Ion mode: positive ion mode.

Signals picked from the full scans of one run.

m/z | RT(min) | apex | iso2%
155.976 | 6.34 | 1.1e1 | -
109.025 | 6.34 | 5.1e0 | -
151.078 | 6.34 | 4.1e0 | -
135.972 | 6.36 | 2.3e1 | -
112.960 | 6.36 | 1.8e1 | -
163.116 | 6.36 | 1.8e1 | -
398.061 | 6.36 | 1.7e1 | -
313.912 | 6.36 | 1.0e1 | -
421.206 | 6.38 | 1.2e1 | -
266.902 | 6.38 | 5.1e0 | -
181.935 | 6.39 | 1.4e1 | -
109.517 | 6.41 | 6.1e0 | -
182.967 | 6.43 | 2.4e1 | -
102.509 | 6.43 | 1.2e1 | -
100.473 | 6.43 | 4.5e0 | -
282.902 | 6.43 | 3.0e0 | -
211.172 | 6.44 | 2.3e1 | -
598.154 | 6.44 | 1.9e1 | -
243.895 | 6.44 | 1.7e1 | -
297.084 | 6.44 | 1.7e1 | -
603.153 | 6.44 | 1.6e1 | -
211.436 | 6.44 | 1.1e1 | -
125.967 | 6.46 | 2.7e1 | -
118.967 | 6.46 | 9.1e0 | -
236.946 | 6.46 | 5.1e0 | -
109.031 | 6.46 | 5.1e0 | -
184.933 | 6.48 | 1.3e1 | -
153.967 | 6.50 | 1.8e1 | -
126.969 | 6.50 | 1.5e1 | -
124.962 | 6.50 | 1.5e1 | -
223.072 | 6.50 | 1.0e1 | -
100.964 | 6.51 | 1.7e1 | -
185.992 | 6.51 | 1.4e1 | -
171.148 | 6.51 | 1.1e1 | -
178.999 | 6.53 | 2.1e1 | -
130.969 | 6.53 | 1.7e1 | -
243.890 | 6.53 | 1.4e1 | -
114.973 | 6.55 | 2.2e1 | -
108.964 | 6.55 | 2.0e1 | -
135.977 | 6.55 | 1.9e1 | -
261.853 | 6.55 | 4.1e0 | -
185.934 | 6.56 | 1.4e1 | -
158.009 | 6.56 | 1.4e1 | -
109.104 | 6.56 | 4.1e0 | -
102.014 | 6.58 | 9.1e0 | -
179.998 | 6.58 | 7.1e0 | -
155.011 | 6.60 | 6.1e0 | -
303.862 | 6.60 | 5.7e0 | -
108.909 | 6.60 | 5.1e0 | -
100.626 | 6.60 | 3.0e0 | -
135.973 | 6.61 | 2.1e1 | -
399.059 | 6.61 | 1.8e1 | -
391.299 | 6.61 | 9.1e0 | -
335.071 | 6.63 | 2.6e1 | -
317.057 | 6.63 | 8.1e0 | -
265.866 | 6.63 | 6.1e0 | -
144.968 | 6.65 | 1.5e1 | -
117.936 | 6.65 | 1.2e1 | -
298.868 | 6.65 | 9.1e0 | -
664.291 | 6.65 | 9.1e0 | -
113.941 | 6.65 | 8.3e0 | -
182.970 | 6.67 | 2.4e1 | -
119.963 | 6.67 | 1.5e1 | -
171.150 | 6.67 | 1.0e1 | -
250.869 | 6.68 | 8.1e0 | -
231.055 | 6.68 | 8.1e0 | -
128.036 | 6.70 | 8.1e0 | -
109.518 | 6.70 | 7.1e0 | -
142.995 | 6.72 | 2.6e1 | -
178.995 | 6.72 | 1.8e1 | -
179.994 | 6.72 | 4.1e0 | -
443.793 | 6.73 | 7.1e0 | -
111.971 | 6.73 | 4.1e0 | -
112.961 | 6.75 | 2.2e1 | -
128.955 | 6.75 | 1.7e1 | -
181.930 | 6.75 | 1.1e1 | -
306.892 | 6.75 | 9.7e0 | -
298.097 | 6.75 | 6.1e0 | -
223.073 | 6.77 | 7.1e0 | -
100.399 | 6.77 | 6.1e0 | -
294.874 | 6.77 | 5.1e0 | -
100.084 | 6.77 | 3.6e0 | -
124.966 | 6.78 | 1.2e1 | -
189.933 | 6.78 | 1.0e1 | -
165.990 | 6.78 | 6.1e0 | -
283.852 | 6.78 | 4.1e0 | -
149.941 | 6.80 | 8.2e0 | -
102.095 | 6.80 | 6.1e0 | -
195.996 | 6.80 | 4.6e0 | -
130.970 | 6.82 | 1.7e1 | -
153.969 | 6.82 | 1.4e1 | -
118.965 | 6.82 | 9.1e0 | -
161.977 | 6.82 | 7.1e0 | -
439.780 | 6.82 | 6.1e0 | -
243.895 | 6.84 | 1.9e1 | -
272.876 | 6.84 | 9.7e0 | -
219.176 | 6.85 | 1.6e1 | -
118.968 | 6.87 | 1.4e1 | -
267.908 | 6.87 | 1.4e1 | -
110.976 | 6.87 | 1.1e1 | -
156.973 | 6.87 | 9.1e0 | -
467.245 | 6.89 | 2.2e1 | -
260.890 | 6.89 | 7.3e0 | -
410.808 | 6.89 | 6.1e0 | -
333.838 | 6.89 | 4.1e0 | -
188.432 | 6.89 | 4.1e0 | -
183.964 | 6.90 | 5.1e0 | -
468.210 | 6.90 | 5.1e0 | -
100.962 | 6.92 | 2.2e1 | -
391.304 | 6.92 | 1.1e1 | -
304.993 | 6.94 | 1.5e1 | -
211.435 | 6.94 | 9.1e0 | -
125.972 | 6.95 | 3.1e1 | -
185.929 | 6.95 | 1.6e1 | -
181.932 | 6.95 | 1.5e1 | -
130.975 | 6.97 | 1.6e1 | -
178.993 | 6.97 | 1.5e1 | -
447.778 | 6.97 | 7.1e0 | -
184.932 | 6.99 | 1.5e1 | -
126.968 | 6.99 | 1.3e1 | -
329.859 | 6.99 | 6.1e0 | -
135.976 | 7.01 | 2.3e1 | -
155.974 | 7.01 | 1.2e1 | -
188.206 | 7.02 | 2.7e1 | -
187.930 | 7.02 | 2.6e1 | -
159.980 | 7.02 | 9.4e0 | -
101.452 | 7.02 | 6.1e0 | -
153.966 | 7.04 | 1.9e1 | -
161.974 | 7.04 | 1.0e1 | -
183.928 | 7.04 | 9.1e0 | -
441.782 | 7.04 | 5.1e0 | -
128.957 | 7.06 | 2.5e1 | -
181.927 | 7.06 | 1.1e1 | -
252.868 | 7.06 | 8.1e0 | -
179.076 | 7.06 | 7.1e0 | -
111.522 | 7.07 | 1.0e1 | -
129.960 | 7.07 | 5.1e0 | -
130.972 | 7.09 | 1.2e1 | -
579.178 | 7.09 | 1.2e1 | -
257.865 | 7.09 | 7.6e0 | -
163.043 | 7.11 | 1.9e1 | -
110.981 | 7.11 | 1.6e1 | -
109.972 | 7.11 | 1.2e1 | -
579.186 | 7.11 | 9.1e0 | -
103.965 | 7.11 | 8.0e0 | -
505.227 | 7.11 | 6.1e0 | -
109.515 | 7.12 | 5.1e0 | -
391.297 | 7.14 | 1.3e1 | -
153.131 | 7.14 | 7.1e0 | -
135.973 | 7.16 | 2.4e1 | -
124.963 | 7.16 | 1.3e1 | -
244.896 | 7.16 | 1.2e1 | -
116.974 | 7.18 | 1.2e1 | -
144.969 | 7.18 | 1.2e1 | -
155.012 | 7.18 | 6.1e0 | -
211.440 | 7.21 | 8.1e0 | -
182.969 | 7.23 | 2.7e1 | -
195.918 | 7.23 | 1.3e1 | -
223.067 | 7.23 | 5.1e0 | -
142.994 | 7.24 | 2.2e1 | -
178.999 | 7.26 | 2.1e1 | -
100.323 | 7.26 | 4.1e0 | -
269.863 | 7.26 | 3.5e0 | -
185.995 | 7.29 | 1.2e1 | -
391.303 | 7.29 | 1.1e1 | -
113.016 | 7.29 | 5.1e0 | -
147.958 | 7.31 | 1.6e1 | -
298.860 | 7.31 | 1.2e1 | -
100.090 | 7.31 | 8.7e0 | -
293.898 | 7.31 | 7.1e0 | -
179.071 | 7.31 | 6.2e0 | -
109.518 | 7.31 | 6.1e0 | -
166.959 | 7.31 | 3.0e0 | -
125.969 | 7.33 | 3.1e1 | -
112.960 | 7.33 | 1.7e1 | -
226.184 | 7.33 | 1.5e1 | -
126.968 | 7.35 | 1.5e1 | -
124.960 | 7.35 | 1.3e1 | -
332.855 | 7.35 | 5.1e0 | -
153.131 | 7.36 | 7.2e0 | -
254.873 | 7.36 | 6.1e0 | -
100.962 | 7.38 | 2.0e1 | -
297.095 | 7.38 | 1.4e1 | -
183.931 | 7.38 | 1.0e1 | -
211.435 | 7.38 | 7.1e0 | -
257.860 | 7.38 | 5.8e0 | -
261.856 | 7.38 | 5.2e0 | -
182.966 | 7.40 | 2.5e1 | -
181.934 | 7.40 | 1.4e1 | -
298.872 | 7.40 | 1.2e1 | -
111.523 | 7.40 | 9.1e0 | -
377.855 | 7.40 | 5.1e0 | -
108.965 | 7.41 | 2.4e1 | -
109.974 | 7.41 | 2.3e1 | -
322.998 | 7.41 | 2.1e1 | -
144.965 | 7.41 | 1.0e1 | -
155.975 | 7.41 | 9.1e0 | -
187.930 | 7.43 | 2.1e1 | -
185.931 | 7.43 | 1.7e1 | -
102.513 | 7.43 | 9.1e0 | -
